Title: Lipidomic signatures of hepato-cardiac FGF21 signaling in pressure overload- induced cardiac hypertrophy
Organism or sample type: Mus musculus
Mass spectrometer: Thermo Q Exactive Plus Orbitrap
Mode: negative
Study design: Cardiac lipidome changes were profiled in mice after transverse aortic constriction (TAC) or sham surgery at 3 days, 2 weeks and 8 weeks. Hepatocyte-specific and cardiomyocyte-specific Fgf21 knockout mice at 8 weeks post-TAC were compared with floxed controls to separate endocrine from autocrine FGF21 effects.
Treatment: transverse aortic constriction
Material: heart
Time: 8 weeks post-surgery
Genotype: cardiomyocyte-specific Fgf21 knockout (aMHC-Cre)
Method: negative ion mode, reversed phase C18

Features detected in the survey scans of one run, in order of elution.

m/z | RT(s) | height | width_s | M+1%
425.110 | 1128 | 9.1e4 | 40 | -
1027.868 | 1128 | 8.8e4 | 26 | -
267.006 | 1128 | 6.8e4 | 14 | -
571.041 | 1128 | 5.9e4 | 25 | -
192.989 | 1129 | 1.1e5 | 218 | -
367.232 | 1129 | 8.9e4 | 51 | -
307.196 | 1129 | 8.2e4 | 47 | -
659.343 | 1129 | 7.8e4 | 47 | -
1025.798 | 1129 | 7.0e4 | 41 | -
254.006 | 1129 | 6.7e4 | 109 | -
563.053 | 1129 | 6.5e4 | 21 | -
645.328 | 1129 | 6.2e4 | 49 | -
595.023 | 1129 | 6.0e4 | 108 | -
629.025 | 1129 | 6.0e4 | 60 | -
293.180 | 1129 | 3.4e5 | 15 | -
279.164 | 1129 | 2.9e5 | 76 | -
353.201 | 1129 | 2.5e5 | 75 | 21
313.165 | 1129 | 2.0e5 | 74 | 25
397.227 | 1129 | 1.2e5 | 50 | -
299.149 | 1129 | 1.1e5 | 36 | -
581.527 | 1129 | 9.6e4 | 29 | -
1044.858 | 1129 | 8.3e4 | 41 | -
313.176 | 1129 | 8.1e4 | 43 | -
255.026 | 1129 | 7.8e4 | 25 | -
365.025 | 1129 | 7.6e4 | 43 | -
295.138 | 1129 | 7.1e4 | 40 | -
411.095 | 1129 | 7.1e4 | 79 | -
673.359 | 1129 | 6.7e4 | 59 | -
337.185 | 1129 | 6.5e4 | 42 | -
549.038 | 1129 | 6.0e4 | 12 | -
327.181 | 1130 | 2.7e5 | 58 | 23
729.616 | 1131 | 3.2e5 | 33 | -
207.011 | 1131 | 2.3e5 | 68 | -
181.053 | 1131 | 9.2e4 | 61 | -
323.169 | 1131 | 7.9e4 | 52 | -
473.283 | 1131 | 8.4e4 | 20 | -
1011.782 | 1131 | 6.4e4 | 30 | -
641.045 | 1131 | 6.3e4 | 39 | -
701.585 | 1131 | 6.2e4 | 10 | -
541.031 | 1131 | 6.2e4 | 7 | -
326.184 | 1132 | 1.3e5 | 96 | -
509.044 | 1132 | 8.0e4 | 79 | -
425.259 | 1132 | 7.2e4 | 52 | -
275.141 | 1132 | 6.7e4 | 9 | -
453.019 | 1132 | 6.4e4 | 4 | -
726.647 | 1132 | 6.4e4 | 4 | -
203.082 | 1132 | 6.1e4 | 18 | -
730.620 | 1132 | 1.4e5 | 27 | -
577.032 | 1132 | 8.0e4 | 88 | -
746.614 | 1133 | 1.8e5 | 5 | -
353.216 | 1133 | 1.2e5 | 75 | -
210.848 | 1134 | 2.0e5 | 7 | -
643.041 | 1134 | 7.1e4 | 128 | -
627.029 | 1134 | 6.8e4 | 112 | -
523.060 | 1134 | 6.6e4 | 11 | -
609.558 | 1134 | 9.6e4 | 14 | -
651.049 | 1135 | 6.1e4 | 23 | -
205.098 | 1135 | 5.9e4 | 63 | -
164.996 | 1136 | 5.9e4 | 41 | -
279.006 | 1137 | 6.5e4 | 18 | -
175.087 | 1137 | 6.3e4 | 60 | -
431.017 | 1137 | 9.2e4 | 11 | -
209.004 | 1137 | 8.5e4 | 16 | -
669.040 | 1137 | 6.6e4 | 9 | -
377.045 | 1137 | 6.5e4 | 13 | -
491.054 | 1137 | 6.5e4 | 13 | -
541.031 | 1137 | 6.0e4 | 4 | -
300.157 | 1137 | 6.0e4 | 13 | -
505.034 | 1137 | 6.0e4 | 8 | -
361.014 | 1137 | 6.0e4 | 8 | -
221.093 | 1137 | 5.8e4 | 14 | -
317.007 | 1138 | 1.7e5 | 5 | -
212.103 | 1138 | 1.3e5 | 54 | -
381.020 | 1138 | 1.3e5 | 7 | -
413.026 | 1138 | 1.2e5 | 9 | -
399.010 | 1138 | 1.1e5 | 8 | -
445.032 | 1138 | 1.1e5 | 8 | -
176.997 | 1138 | 1.1e5 | 8 | -
194.988 | 1138 | 8.6e4 | 28 | -
463.023 | 1138 | 8.3e4 | 18 | -
180.991 | 1138 | 8.2e4 | 8 | -
495.029 | 1138 | 8.2e4 | 13 | -
207.004 | 1138 | 8.1e4 | 50 | -
152.996 | 1138 | 8.0e4 | 110 | -
591.048 | 1138 | 7.5e4 | 16 | -
477.038 | 1138 | 7.3e4 | 18 | -
449.007 | 1138 | 7.0e4 | 39 | -
555.030 | 1138 | 6.8e4 | 22 | -
223.020 | 1138 | 6.8e4 | 16 | -
230.988 | 1138 | 6.6e4 | 18 | -
335.014 | 1138 | 6.6e4 | 17 | -
411.011 | 1138 | 6.3e4 | 14 | -
336.993 | 1138 | 6.2e4 | 13 | -
187.941 | 1139 | 3.9e5 | 6 | -
184.097 | 1139 | 2.8e5 | 9 | -
267.010 | 1139 | 1.9e5 | 4 | -
349.014 | 1139 | 1.7e5 | 7 | -
235.003 | 1139 | 1.6e5 | 4 | -
299.016 | 1139 | 1.5e5 | 6 | -
188.981 | 1139 | 1.4e5 | 3 | -
186.998 | 1139 | 1.4e5 | 145 | -
285.001 | 1139 | 1.4e5 | 6 | -
286.141 | 1139 | 1.4e5 | 8 | -
252.994 | 1139 | 1.3e5 | 4 | -
331.023 | 1139 | 1.2e5 | 9 | -
241.010 | 1139 | 1.2e5 | 171 | -
229.119 | 1139 | 1.1e5 | 9 | -
220.987 | 1139 | 1.1e5 | 3 | -
305.023 | 1139 | 1.1e5 | 57 | -
334.998 | 1139 | 1.1e5 | 7 | -
395.036 | 1139 | 1.0e5 | 5 | -
281.026 | 1139 | 1.0e5 | 5 | -
367.004 | 1139 | 1.0e5 | 9 | -
154.991 | 1139 | 1.0e5 | 8 | -
230.103 | 1139 | 9.9e4 | 9 | -
212.997 | 1139 | 9.6e4 | 26 | -
229.009 | 1139 | 9.4e4 | 23 | -
197.002 | 1139 | 9.3e4 | 86 | -
249.019 | 1139 | 9.0e4 | 4 | -
559.041 | 1139 | 8.3e4 | 98 | -
169.007 | 1139 | 7.8e4 | 33 | -
239.015 | 1139 | 7.8e4 | 14 | -
393.020 | 1139 | 7.7e4 | 7 | -
215.103 | 1139 | 7.6e4 | 10 | -
153.066 | 1139 | 7.3e4 | 15 | -
491.018 | 1139 | 7.2e4 | 7 | -
224.998 | 1139 | 7.2e4 | 243 | -
174.998 | 1139 | 7.1e4 | 35 | -
269.151 | 1139 | 6.9e4 | 10 | -
427.042 | 1139 | 6.9e4 | 33 | -
195.007 | 1139 | 6.6e4 | 15 | -
173.045 | 1139 | 6.5e4 | 13 | -
283.130 | 1139 | 6.5e4 | 9 | -
557.026 | 1139 | 6.5e4 | 48 | -
313.032 | 1139 | 6.5e4 | 6 | -
207.008 | 1139 | 6.5e4 | 11 | -
363.010 | 1139 | 6.2e4 | 11 | -
207.077 | 1139 | 6.0e4 | 26 | -
487.042 | 1139 | 5.9e4 | 9 | -
253.010 | 1139 | 5.8e4 | 10 | -
163.000 | 1139 | 5.8e4 | 6 | -
605.064 | 1139 | 5.8e4 | 10 | -
375.030 | 1139 | 5.8e4 | 12 | -
174.076 | 1139 | 2.4e5 | 8 | -
197.851 | 1139 | 2.2e5 | 2 | -
158.911 | 1139 | 1.9e5 | 5 | -
190.086 | 1139 | 1.7e5 | 8 | -
160.910 | 1139 | 1.6e5 | 5 | -
258.110 | 1139 | 1.6e5 | 6 | -
265.120 | 1139 | 1.3e5 | 10 | -
200.103 | 1139 | 1.3e5 | 14 | -
272.126 | 1139 | 1.2e5 | 8 | -
363.030 | 1139 | 1.1e5 | 11 | -
201.087 | 1139 | 9.7e4 | 9 | -
404.105 | 1139 | 9.4e4 | 3 | -
227.103 | 1139 | 8.9e4 | 8 | -
171.006 | 1139 | 8.3e4 | 10 | -
197.092 | 1139 | 6.9e4 | 11 | -
247.004 | 1139 | 6.6e4 | 6 | -
237.091 | 1139 | 6.4e4 | 3 | -
170.081 | 1139 | 6.3e4 | 8 | -
391.003 | 1139 | 6.2e4 | 19 | -
188.941 | 1139 | 6.1e4 | 4 | -
523.023 | 1139 | 6.0e4 | 11 | -
167.877 | 1140 | 2.0e5 | 3 | -
281.162 | 1140 | 1.8e5 | 6 | -
241.119 | 1140 | 1.4e5 | 10 | -
206.972 | 1140 | 1.4e5 | 4 | -
209.093 | 1140 | 1.4e5 | 11 | -
295.178 | 1140 | 1.2e5 | 6 | -
225.124 | 1140 | 1.1e5 | 9 | -
225.088 | 1140 | 1.0e5 | 8 | -
221.024 | 1140 | 8.6e4 | 6 | -
240.135 | 1140 | 7.7e4 | 6 | -
220.109 | 1140 | 7.5e4 | 30 | -
172.060 | 1140 | 7.3e4 | 11 | -
216.087 | 1140 | 7.2e4 | 8 | -
165.066 | 1140 | 6.8e4 | 42 | -
239.140 | 1140 | 6.7e4 | 7 | -
341.110 | 1140 | 6.4e4 | 6 | -
210.124 | 1140 | 6.3e4 | 20 | -
173.092 | 1140 | 6.2e4 | 6 | -
271.021 | 1140 | 6.0e4 | 110 | -
859.589 | 1141 | 2.2e5 | 6 | 67
199.108 | 1141 | 1.7e5 | 6 | -
267.135 | 1141 | 1.5e5 | 8 | -
251.140 | 1141 | 1.5e5 | 11 | -
247.109 | 1141 | 1.3e5 | 23 | -
280.167 | 1141 | 1.2e5 | 8 | -
207.113 | 1141 | 1.0e5 | 15 | -
255.135 | 1141 | 1.0e5 | 8 | -
234.125 | 1141 | 7.7e4 | 14 | -
211.108 | 1141 | 7.3e4 | 10 | -
240.099 | 1141 | 7.2e4 | 6 | -
183.113 | 1141 | 7.0e4 | 8 | -
185.092 | 1141 | 6.7e4 | 8 | -
250.120 | 1141 | 6.6e4 | 8 | -
258.146 | 1141 | 6.2e4 | 6 | -
213.124 | 1142 | 1.8e5 | 7 | -
182.093 | 1142 | 1.2e5 | 6 | -
169.097 | 1142 | 1.1e5 | 10 | -
249.125 | 1142 | 1.0e5 | 9 | -
226.119 | 1142 | 1.0e5 | 10 | -
224.104 | 1142 | 9.0e4 | 6 | -
242.115 | 1142 | 8.7e4 | 9 | -
264.136 | 1142 | 8.4e4 | 9 | -
191.082 | 1142 | 8.4e4 | 43 | -
237.124 | 1142 | 8.0e4 | 16 | -
230.114 | 1142 | 7.9e4 | 6 | -
296.126 | 1142 | 7.2e4 | 9 | -
253.156 | 1142 | 7.1e4 | 5 | -
239.104 | 1142 | 6.7e4 | 13 | -
294.183 | 1142 | 6.6e4 | 7 | -
228.135 | 1142 | 6.6e4 | 12 | -
214.119 | 1142 | 6.1e4 | 6 | -
227.140 | 1142 | 1.9e5 | 8 | -
188.092 | 1142 | 1.5e5 | 9 | -
248.961 | 1142 | 1.4e5 | 5 | -
206.129 | 1142 | 1.3e5 | 8 | -
223.108 | 1142 | 1.1e5 | 10 | -
188.997 | 1142 | 9.4e4 | 15 | -
238.120 | 1142 | 7.8e4 | 7 | -
395.246 | 1142 | 7.6e4 | 10 | -
246.125 | 1142 | 7.5e4 | 9 | -
175.050 | 1142 | 7.0e4 | 36 | -
306.183 | 1142 | 6.8e4 | 6 | -
184.108 | 1142 | 6.8e4 | 11 | -
316.948 | 1142 | 6.6e4 | 5 | -
233.129 | 1142 | 6.5e4 | 13 | -
197.129 | 1142 | 6.5e4 | 6 | -
193.097 | 1142 | 6.3e4 | 16 | -
166.050 | 1142 | 5.9e4 | 31 | -
189.066 | 1143 | 5.9e4 | 18 | -
158.892 | 1144 | 3.3e5 | 5 | -
156.980 | 1145 | 1.4e5 | 22 | -
236.930 | 1145 | 2.9e5 | 15 | -
238.932 | 1145 | 1.1e5 | 13 | -
369.000 | 1145 | 9.4e4 | 29 | -
234.929 | 1146 | 2.1e5 | 13 | -
230.931 | 1146 | 1.8e5 | 11 | -
235.931 | 1146 | 1.2e5 | 15 | -
232.929 | 1146 | 1.0e5 | 13 | -
159.978 | 1146 | 9.5e4 | 21 | -
233.930 | 1147 | 1.8e5 | 15 | -
397.889 | 1148 | 9.0e4 | 14 | -
159.974 | 1149 | 3.2e5 | 14 | -
381.945 | 1149 | 7.9e4 | 13 | -
291.045 | 1149 | 6.3e4 | 8 | -
180.889 | 1149 | 9.5e4 | 20 | -
216.879 | 1150 | 2.9e5 | 20 | -
340.941 | 1150 | 1.8e5 | 15 | 26
221.986 | 1150 | 7.4e4 | 24 | -
243.953 | 1152 | 1.6e5 | 38 | -
236.002 | 1152 | 6.2e4 | 12 | -
219.878 | 1152 | 3.2e5 | 15 | -
160.973 | 1152 | 9.7e4 | 14 | -
185.910 | 1152 | 8.8e4 | 18 | -
220.877 | 1153 | 3.8e5 | 40 | -
159.974 | 1154 | 2.2e5 | 15 | -
356.915 | 1154 | 8.9e4 | 17 | -
222.840 | 1155 | 9.5e4 | 23 | -
312.887 | 1155 | 8.1e4 | 18 | -
183.855 | 1158 | 6.7e4 | 29 | -
172.097 | 1161 | 2.1e5 | 12 | -
219.878 | 1162 | 3.3e5 | 7 | -
216.879 | 1164 | 2.9e5 | 9 | -
218.877 | 1164 | 1.9e5 | 37 | -
178.858 | 1165 | 9.8e4 | 13 | -
160.885 | 1167 | 2.6e5 | 5 | -
850.561 | 1168 | 1.2e5 | 2 | 56
330.857 | 1175 | 2.4e5 | 30 | -
216.879 | 1176 | 2.7e5 | 12 | -
172.097 | 1176 | 2.0e5 | 17 | -
210.848 | 1176 | 6.6e4 | 10 | -
178.858 | 1177 | 1.2e5 | 14 | -
176.858 | 1178 | 5.8e4 | 12 | -
189.888 | 1181 | 3.7e5 | 5 | -
158.885 | 1181 | 3.6e5 | 18 | -
180.972 | 1181 | 9.6e4 | 19 | -
210.848 | 1181 | 6.4e4 | 5 | -
204.940 | 1182 | 3.0e5 | 3 | -
204.940 | 1185 | 3.2e5 | 15 | -
186.887 | 1187 | 3.4e5 | 5 | -
218.877 | 1187 | 1.7e5 | 10 | -
189.888 | 1188 | 3.6e5 | 11 | -
186.887 | 1191 | 3.1e5 | 3 | -
176.858 | 1193 | 7.2e4 | 7 | -
330.858 | 1194 | 2.5e5 | 14 | -
